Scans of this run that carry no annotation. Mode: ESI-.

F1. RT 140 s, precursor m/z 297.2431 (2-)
50-100%	297.2433
5-20%	169.1224 183.0109 217.2251 217.2494 256.9829 276.9897 279.2329
0-5%	61.8096 228.9885

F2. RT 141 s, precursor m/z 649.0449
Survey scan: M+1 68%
50-100%	214.9379 649.0450
20-50%	60.9421 435.0218
5-20%	78.9575 325.2298 333.1270 343.3461 364.9396 374.2944

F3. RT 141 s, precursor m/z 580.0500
50-100%	214.9251 580.0500
5-20%	60.9401 214.9506 367.0325 464.3868

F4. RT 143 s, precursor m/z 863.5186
50-100%	60.9841 213.0144 302.2379 407.0884
20-50%	122.0536 195.9576 264.1328 389.8388 446.5458

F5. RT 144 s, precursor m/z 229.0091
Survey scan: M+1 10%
50-100%	229.0090

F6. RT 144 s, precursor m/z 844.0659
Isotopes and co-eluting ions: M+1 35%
50-100%	215.4258
20-50%	60.8463
5-20%	117.4393 258.8956 506.3518

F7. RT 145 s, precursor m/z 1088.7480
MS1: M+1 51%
50-100%	197.1295 217.1442 217.1684 256.2052 508.3474
20-50%	81.9925 143.1175 155.0818 411.8338 893.6077

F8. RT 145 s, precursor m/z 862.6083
50-100%	60.9843 213.0139
20-50%	126.1044 260.7441 337.3617 374.9732 691.2714

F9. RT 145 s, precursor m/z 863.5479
50-100%	60.9857 213.0146
20-50%	60.9889 70.0590 127.1388 849.7001

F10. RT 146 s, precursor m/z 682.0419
50-100%	60.9830 453.0347
20-50%	90.1033 213.0139

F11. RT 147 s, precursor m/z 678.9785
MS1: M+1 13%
50-100%	166.9913 214.8398
5-20%	60.9769 185.0760 232.0683

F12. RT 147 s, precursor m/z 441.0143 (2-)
50-100%	441.0164
20-50%	215.6590
5-20%	60.8132 103.0462 128.1159 144.7043 215.6853 294.0699 341.8148 357.2964

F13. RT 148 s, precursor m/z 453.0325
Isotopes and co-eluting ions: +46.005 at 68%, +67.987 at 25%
50-100%	453.0332
20-50%	143.0102 213.0137 218.8469
5-20%	54.0551 55.0457 97.9376 227.2021 289.2085 374.8223

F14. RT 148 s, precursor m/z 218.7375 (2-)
50-100%	170.9863 178.9927 198.9819 198.9992
20-50%	60.5808 60.6386 72.9081 132.9902 154.9915 190.9914

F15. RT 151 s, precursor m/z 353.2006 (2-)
50-100%	353.2009
20-50%	96.9590 216.4891
5-20%	53.3596 60.7413 204.0318 216.5146 266.9879 279.4178 332.9839

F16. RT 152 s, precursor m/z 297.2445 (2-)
50-100%	297.2435
5-20%	60.6971 155.1066 183.0111 217.2256 256.9848 276.9902 279.2340
0-5%	228.9894 248.9960

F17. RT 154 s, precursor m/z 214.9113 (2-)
50-100%	194.9868
20-50%	60.6331 122.8930 128.9945 166.9920 186.8965 195.0056 218.9297 218.9529
5-20%	153.1275

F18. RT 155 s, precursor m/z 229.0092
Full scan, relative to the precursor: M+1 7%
50-100%	229.0094

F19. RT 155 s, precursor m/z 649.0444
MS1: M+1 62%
50-100%	215.0850 649.0474
20-50%	60.9025 215.1101 435.0250
5-20%	125.0753 213.0152 445.2414

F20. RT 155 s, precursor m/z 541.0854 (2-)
50-100%	213.0146 215.0749 215.1013 497.0965
20-50%	60.9013 211.7284 302.2327
5-20%	59.9717 98.3469 104.5952

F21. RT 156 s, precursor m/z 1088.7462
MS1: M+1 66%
50-100%	217.1595
20-50%	143.1181 155.0819 197.1293 264.8450 411.3252 775.5837

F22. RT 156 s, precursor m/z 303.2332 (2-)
50-100%	257.0214 303.2332
5-20%	54.9878 60.9948 111.5670 216.9893 234.9978 254.9860 259.2431 282.9781

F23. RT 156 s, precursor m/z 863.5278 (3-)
50-100%	217.1512 435.0221

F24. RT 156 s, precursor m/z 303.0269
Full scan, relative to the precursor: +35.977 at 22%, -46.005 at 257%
50-100%	257.0217 282.9814
20-50%	59.0127 216.9886 218.8512
5-20%	259.2431 262.9927

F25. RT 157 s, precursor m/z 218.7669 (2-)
50-100%	132.9894 170.9869 198.9813 198.9987
20-50%	70.0564 76.2581 133.1789 154.9910 178.9920 216.1028

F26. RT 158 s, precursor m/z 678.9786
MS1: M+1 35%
50-100%	166.9920
20-50%	60.9508 60.9915 427.2214
5-20%	59.9569 129.8648

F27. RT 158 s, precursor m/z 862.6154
50-100%	60.9832 213.0141 302.1922 446.4975
20-50%	88.9438 98.8923 126.8553 313.1972

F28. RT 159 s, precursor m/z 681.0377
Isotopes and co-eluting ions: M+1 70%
50-100%	215.5937
20-50%	60.8237
5-20%	73.5457 97.2884 140.9307 153.4871 213.0129 346.1431 362.6438 364.6390

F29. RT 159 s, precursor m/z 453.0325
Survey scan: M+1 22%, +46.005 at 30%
50-100%	453.0331
20-50%	143.0101 213.0136
5-20%	302.2305 303.3247

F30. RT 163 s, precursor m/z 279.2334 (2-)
50-100%	279.2329
5-20%	96.9588 217.5453 238.9934 259.0198
0-5%	60.6833 62.2590 136.7281 203.9425 217.5232

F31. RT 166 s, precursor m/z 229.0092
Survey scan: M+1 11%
50-100%	229.0091

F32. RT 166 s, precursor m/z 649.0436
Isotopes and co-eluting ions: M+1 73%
50-100%	215.0856 649.0441
20-50%	60.9014 60.9044 215.1106 435.0231
5-20%	65.8824 109.8908 228.8430

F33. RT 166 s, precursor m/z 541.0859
50-100%	213.0131 215.1393 497.0941
20-50%	60.8920
5-20%	259.2910 302.2323 314.6794

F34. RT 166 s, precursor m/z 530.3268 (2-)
50-100%	305.2492
20-50%	215.1229 215.1493
5-20%	60.8901 61.3727 80.6362 90.3191 150.4394 235.8769 305.2127

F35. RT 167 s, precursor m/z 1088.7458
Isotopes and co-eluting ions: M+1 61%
50-100%	155.0819 197.1293
20-50%	143.1189 181.2166 186.1237 256.2030 348.2779 435.8977 518.9680 597.6063

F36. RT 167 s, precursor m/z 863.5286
50-100%	213.0135 217.1523 217.1770
20-50%	146.9355 362.4225 759.0181

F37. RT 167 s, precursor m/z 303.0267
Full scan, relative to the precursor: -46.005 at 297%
50-100%	217.1521 257.0204
20-50%	282.9815
5-20%	139.9637 198.9975 216.9880 254.9872 262.9925 264.3213

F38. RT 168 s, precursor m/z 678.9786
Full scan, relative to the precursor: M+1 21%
50-100%	166.9918
20-50%	60.9852 302.1938 607.1718
5-20%	173.8576 669.4281

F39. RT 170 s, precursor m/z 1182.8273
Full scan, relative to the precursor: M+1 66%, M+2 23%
50-100%	197.1280 202.1974 224.9076 370.6974 525.6819

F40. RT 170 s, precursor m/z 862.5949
50-100%	60.9853 174.0546 302.2335
20-50%	150.8541 152.8475 159.8888

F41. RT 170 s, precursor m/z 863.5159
50-100%	60.9852 213.0140
20-50%	109.0602 339.1834 345.6513 366.1479 428.3270 486.7419 540.0793 602.8500

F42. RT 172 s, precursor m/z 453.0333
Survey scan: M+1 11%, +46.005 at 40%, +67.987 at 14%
50-100%	213.0136 453.0350
20-50%	60.9884 143.0104
5-20%	84.9046 111.0801 114.0353 173.0805 177.9196 374.1403

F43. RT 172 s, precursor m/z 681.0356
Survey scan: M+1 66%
50-100%	60.9828 60.9856 160.0793 228.2395 244.8127 302.2365 474.7339 483.1665 553.5175 681.0332

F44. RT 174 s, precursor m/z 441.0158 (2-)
50-100%	441.0154
5-20%	50.0954 60.6356 84.9254 96.9587 111.8540 189.9944 218.9541

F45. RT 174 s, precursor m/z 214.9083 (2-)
50-100%	122.8931 186.8970 194.9873
20-50%	125.8724 166.9918 195.0060 218.9328 218.9534
5-20%	120.8911 153.1279

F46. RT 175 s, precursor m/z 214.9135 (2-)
50-100%	122.8934 166.9919 186.8971 194.9877 216.5129
20-50%	81.2573 125.8723 195.0052 197.1186 209.0674

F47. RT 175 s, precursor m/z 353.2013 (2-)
50-100%	146.9381 353.2008
20-50%	96.9590 215.0991 236.8779
5-20%	60.9026 102.9482 118.9432 190.9286 266.9843

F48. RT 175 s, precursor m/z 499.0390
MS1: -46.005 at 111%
50-100%	453.0350
20-50%	122.1301 124.9192 171.1661 254.2152 258.9308 489.3845 494.0444

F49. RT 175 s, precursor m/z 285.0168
50-100%	257.0216
20-50%	264.9903
5-20%	57.9498 124.1344 216.9889

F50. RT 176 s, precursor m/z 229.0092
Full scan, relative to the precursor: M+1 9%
50-100%	229.0091
0-5%	215.1390

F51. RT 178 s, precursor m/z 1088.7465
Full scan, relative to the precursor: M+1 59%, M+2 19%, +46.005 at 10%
50-100%	143.1178 155.0820 186.1249 197.1286
20-50%	140.1582 218.9830 363.3797 777.1375

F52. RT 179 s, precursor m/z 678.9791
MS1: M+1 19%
50-100%	166.9918
20-50%	61.9431 314.9850
5-20%	300.8772 417.7512 467.0175

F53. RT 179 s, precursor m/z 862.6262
50-100%	214.9435
20-50%	60.9407 60.9438
5-20%	213.0139 302.2378 393.4258 422.0265 622.6489

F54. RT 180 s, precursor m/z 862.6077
50-100%	60.9880 171.8781 213.0139 540.4390 808.1158

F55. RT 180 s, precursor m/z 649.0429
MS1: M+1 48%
50-100%	649.0412
20-50%	60.9833 302.1959 435.0215
5-20%	51.9183 141.0535 402.9201 437.8000

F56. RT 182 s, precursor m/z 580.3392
50-100%	217.1681
20-50%	91.9457 139.1126 342.6714 367.0353

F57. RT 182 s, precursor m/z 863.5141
50-100%	213.0141 218.9399 218.9602 685.9416
20-50%	97.9485

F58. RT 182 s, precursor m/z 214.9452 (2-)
50-100%	122.8933 186.8969 194.9878
20-50%	125.8717 157.8620 166.9915 218.9441
5-20%	60.6353 128.9948 197.1192

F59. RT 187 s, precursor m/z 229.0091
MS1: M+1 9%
50-100%	229.0091

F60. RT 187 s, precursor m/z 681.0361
50-100%	345.0251 398.8669 449.8229 681.0354

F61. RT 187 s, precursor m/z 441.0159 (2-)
50-100%	441.0172
20-50%	215.5994
5-20%	53.2479 58.9479 60.8259 61.6246 96.9591 104.1375 250.3569 292.2000

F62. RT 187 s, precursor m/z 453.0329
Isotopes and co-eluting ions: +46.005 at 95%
50-100%	453.0345
20-50%	143.0103 213.0130
5-20%	89.9329 109.9525 289.2818 302.1897 314.7204 406.0186

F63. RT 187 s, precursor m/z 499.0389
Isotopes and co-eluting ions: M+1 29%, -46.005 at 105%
50-100%	453.0365
20-50%	102.1014 302.1942
5-20%	53.9742 66.9070 69.9509 84.9357

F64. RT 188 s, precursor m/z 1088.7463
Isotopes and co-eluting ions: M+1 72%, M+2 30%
50-100%	101.0703 143.1169 155.0810 186.1237 197.1289 243.0489 256.2073
20-50%	77.9437

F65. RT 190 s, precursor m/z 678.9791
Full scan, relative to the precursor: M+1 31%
50-100%	166.9922
20-50%	302.1933
5-20%	60.9821 60.9841 60.9873 113.0611 333.8557

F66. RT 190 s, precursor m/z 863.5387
50-100%	60.9889 213.0135
20-50%	78.9757 195.7904 324.3378

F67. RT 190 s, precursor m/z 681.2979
50-100%	61.9960 213.0137 287.3166 302.2284 466.9988 608.0162

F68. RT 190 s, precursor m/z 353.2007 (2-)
50-100%	353.2002
20-50%	96.9588 216.5032
5-20%	60.7435 146.6256 181.5952 197.5897 266.9850 332.9897 344.4857

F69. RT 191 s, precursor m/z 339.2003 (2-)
50-100%	339.2002
5-20%	183.0111 290.9853
0-5%	60.9876 60.9905 95.7544 97.6555 146.9384 278.9879 298.9934

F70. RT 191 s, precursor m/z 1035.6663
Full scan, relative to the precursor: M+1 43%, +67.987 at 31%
50-100%	215.1084 255.2323
20-50%	203.1198 215.0829 480.3047 926.5959
5-20%	372.0881 386.6672 471.8591

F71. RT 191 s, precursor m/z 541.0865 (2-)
50-100%	255.2329
20-50%	256.2362
5-20%	78.9579 224.0688 480.3100
0-5%	152.9950 168.0417 213.0124 481.3150 497.0953

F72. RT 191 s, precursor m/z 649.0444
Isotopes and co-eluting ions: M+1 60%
50-100%	649.0425
20-50%	60.9844
5-20%	127.0804 206.0311 229.8526

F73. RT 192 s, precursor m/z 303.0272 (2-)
50-100%	257.0219
20-50%	216.9897 282.9801
5-20%	79.9561 122.0953 128.1780 161.5353 217.1656 254.9857 283.0033

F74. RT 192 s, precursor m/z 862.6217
50-100%	214.8506
5-20%	60.9707 60.9736 96.9205 125.8559 213.0133

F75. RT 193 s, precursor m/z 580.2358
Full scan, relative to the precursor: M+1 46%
50-100%	78.9577 214.9260
20-50%	210.0527 214.9512 224.0686 536.2409
5-20%	60.9411 168.0419 255.2327 265.9869

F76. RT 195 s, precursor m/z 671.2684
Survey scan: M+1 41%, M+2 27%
50-100%	55.9871 60.9897 141.0061 580.2970
20-50%	74.8915 93.9756

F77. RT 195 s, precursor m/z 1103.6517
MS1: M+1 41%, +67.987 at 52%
50-100%	79.4213 81.7151 82.0389 128.5778 135.6237 142.5987 172.7144 268.5634 371.0614 1018.7194

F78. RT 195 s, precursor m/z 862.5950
50-100%	60.9847 213.0152 431.1565
20-50%	191.0793

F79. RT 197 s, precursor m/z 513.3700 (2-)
50-100%	288.2928
5-20%	60.8770 215.2068 215.2331 224.0690
0-5%	105.5190 127.7467 200.4381 452.9910 513.3730

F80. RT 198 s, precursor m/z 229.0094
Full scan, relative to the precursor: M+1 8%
50-100%	229.0094

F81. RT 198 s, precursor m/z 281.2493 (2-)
50-100%	281.2488
5-20%	215.5827 215.6083 240.9885 260.9956
0-5%	60.8242 112.9469 130.9919 204.9901 232.9835

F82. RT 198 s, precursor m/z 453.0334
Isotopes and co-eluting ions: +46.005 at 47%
50-100%	213.0141 453.0341
20-50%	60.9882 143.0103
5-20%	52.0701 74.9529 82.0865 132.0728 255.2320 302.2374

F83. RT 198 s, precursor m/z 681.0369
50-100%	78.9578
20-50%	60.9930 302.2445 681.0373
5-20%	96.0627 126.1184

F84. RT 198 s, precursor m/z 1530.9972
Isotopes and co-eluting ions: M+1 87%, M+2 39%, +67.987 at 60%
50-100%	255.2336 302.1911 480.3096
20-50%	443.0080 582.7608 863.0659 892.5289
5-20%	128.8886 142.6644

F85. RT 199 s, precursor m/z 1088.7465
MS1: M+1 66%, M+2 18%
50-100%	101.0709 155.0819 186.1245 197.1292 256.2034
20-50%	167.8795 194.8474 287.9126

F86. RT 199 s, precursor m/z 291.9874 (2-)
50-100%	228.0251 291.9868
5-20%	217.3262
0-5%	51.0395 60.6934 67.2588 99.4863 100.7200 173.8944 176.4045

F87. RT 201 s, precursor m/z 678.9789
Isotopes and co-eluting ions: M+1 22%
50-100%	166.9924
20-50%	60.9886
5-20%	75.0067 85.0397 164.1785 336.7228 386.1396 447.8015 517.2200 643.2842

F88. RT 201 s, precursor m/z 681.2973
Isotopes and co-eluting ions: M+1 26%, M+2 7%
50-100%	78.9578 681.3033
20-50%	129.1691 365.0447 653.3015 662.2477

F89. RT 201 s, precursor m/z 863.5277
50-100%	60.9852 213.0146 302.1901
20-50%	172.1676 588.7484 590.8727 787.2220 793.9057

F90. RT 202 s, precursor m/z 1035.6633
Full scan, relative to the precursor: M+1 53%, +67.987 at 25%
50-100%	255.2329
20-50%	480.3106
5-20%	80.9095 130.8433 657.3544 672.8986

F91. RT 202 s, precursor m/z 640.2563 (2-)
50-100%	60.9883 78.9576 224.0691 536.2495
20-50%	63.9228 123.5095 129.8814 150.3459 179.5355 180.0354

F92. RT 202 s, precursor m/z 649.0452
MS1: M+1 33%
50-100%	649.0449
5-20%	254.1544 320.1430 330.7252 435.0218

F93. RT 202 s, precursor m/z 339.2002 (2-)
50-100%	339.1999
5-20%	183.0113 216.6590 318.9789
0-5%	60.7309 98.4436 146.3995 255.7921 278.9822 298.9943

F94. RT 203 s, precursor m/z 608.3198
50-100%	112.9845 214.9500
20-50%	60.9453
5-20%	511.0496 563.3323

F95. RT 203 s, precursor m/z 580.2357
50-100%	78.9579
20-50%	210.0539 224.0688 255.2329 536.2455
5-20%	164.9453 218.9488 232.2312 314.0113 367.0320

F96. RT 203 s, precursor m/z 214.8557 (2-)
50-100%	166.9923 194.9869
20-50%	60.6375 62.3367 116.9950 128.9954 195.0055 218.9464
5-20%	112.9837 219.6741

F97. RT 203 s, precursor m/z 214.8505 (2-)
50-100%	166.9921 194.9866
20-50%	60.9895 195.0040
5-20%	60.9864 94.3501 128.9948 153.1280 175.0007 197.1188

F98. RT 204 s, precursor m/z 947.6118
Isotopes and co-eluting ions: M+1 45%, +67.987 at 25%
50-100%	255.2326 302.1886
20-50%	94.9361 172.9433 452.2763 461.8648 704.1066

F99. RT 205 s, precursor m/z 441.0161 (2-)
50-100%	441.0159
20-50%	214.9864
5-20%	50.4859 60.9280 96.9591 215.0117 260.1639 278.1826 302.1934 417.9512

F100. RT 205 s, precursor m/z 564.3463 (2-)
50-100%	60.9916 302.1886 564.3448
20-50%	99.1067 102.2598 118.2786 139.9409 146.7230 155.5054 252.6122

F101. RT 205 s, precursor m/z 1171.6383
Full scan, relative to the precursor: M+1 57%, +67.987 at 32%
50-100%	112.9847 329.2588 361.6914 369.3259 393.7039 866.5043 1120.8721

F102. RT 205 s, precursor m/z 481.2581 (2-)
50-100%	256.2364
20-50%	255.2331
5-20%	78.9579 224.0689
0-5%	152.9950 168.0427 215.4092 225.0728

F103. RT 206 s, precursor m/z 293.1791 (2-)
50-100%	293.1794
20-50%	96.9590
0-5%	92.9946 193.1590 217.0367 229.0279 242.9859 249.1849 252.9897 272.9955

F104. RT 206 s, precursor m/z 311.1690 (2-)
50-100%	311.1686
5-20%	183.0108
0-5%	60.6399 91.9467 146.4609 156.3165 218.8273 218.8477 290.9868 326.5117

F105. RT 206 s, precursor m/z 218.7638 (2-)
50-100%	170.9863 178.9919 198.9807 198.9988
20-50%	59.5443 60.9900 132.9897 154.9919 171.0038 190.9919

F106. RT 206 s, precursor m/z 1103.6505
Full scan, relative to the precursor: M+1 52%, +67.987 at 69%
50-100%	112.9838 186.8476 344.3870
20-50%	89.0255 159.0186 274.9339

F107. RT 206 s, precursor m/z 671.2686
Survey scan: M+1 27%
50-100%	60.9846
20-50%	120.9091 175.1627 658.2236

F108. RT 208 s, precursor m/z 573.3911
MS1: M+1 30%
50-100%	288.2924
20-50%	215.2359
5-20%	215.2100 224.0700 510.7922 513.3670
0-5%	78.9577 139.1211 338.9816

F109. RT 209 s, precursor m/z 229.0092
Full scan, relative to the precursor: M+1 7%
50-100%	229.0091

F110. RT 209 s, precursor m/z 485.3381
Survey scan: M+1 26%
50-100%	288.2925
5-20%	196.0374
0-5%	78.9576 96.9588 140.0104 214.0477 217.1531

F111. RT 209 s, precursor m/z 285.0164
50-100%	257.0211
20-50%	218.8466 244.9836 264.9907
5-20%	178.9912 179.0548 190.9917 216.9889

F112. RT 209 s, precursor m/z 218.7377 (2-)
50-100%	170.9872 178.9921 198.9812 198.9996
20-50%	60.6383 89.0232 132.9900 154.9921 190.9905 199.3334

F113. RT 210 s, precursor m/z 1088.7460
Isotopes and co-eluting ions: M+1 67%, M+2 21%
50-100%	143.1185 155.0817 186.1249 197.1291 256.2005 321.1020 1088.7397
20-50%	113.0132 567.5844

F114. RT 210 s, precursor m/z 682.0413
50-100%	78.9580
20-50%	453.0354
5-20%	64.9300 213.0132 401.9059 559.2542

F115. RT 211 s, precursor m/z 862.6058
50-100%	60.9838 60.9869 83.9237 95.8962 213.0128 486.0698 536.9481 689.2697
20-50%	353.9720

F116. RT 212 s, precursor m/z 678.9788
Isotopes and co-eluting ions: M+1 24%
50-100%	166.9913
20-50%	60.9885 120.1129 122.9044 295.2418 302.1925 454.4012 656.1189
5-20%	189.8966

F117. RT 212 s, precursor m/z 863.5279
50-100%	60.9858 213.0145
20-50%	255.2062 297.1315 366.3964 435.0289 437.4307 726.0033

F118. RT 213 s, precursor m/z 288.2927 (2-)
50-100%	288.2927
5-20%	217.5122
0-5%	58.0832 59.4364 60.6876 64.2875 85.7392 189.0841 206.5236 268.9809

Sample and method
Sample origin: Mus musculus
Instrument: Thermo Q Exactive HF-X Orbitrap
Preparation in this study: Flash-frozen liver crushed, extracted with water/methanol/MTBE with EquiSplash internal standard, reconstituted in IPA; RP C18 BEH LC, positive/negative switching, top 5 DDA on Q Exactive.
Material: liver
Strain: C57BL/6J
Genotype: wild type
Extract: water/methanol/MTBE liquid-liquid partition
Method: reversed phase C18 lipidomics, positive/negative switching
Study: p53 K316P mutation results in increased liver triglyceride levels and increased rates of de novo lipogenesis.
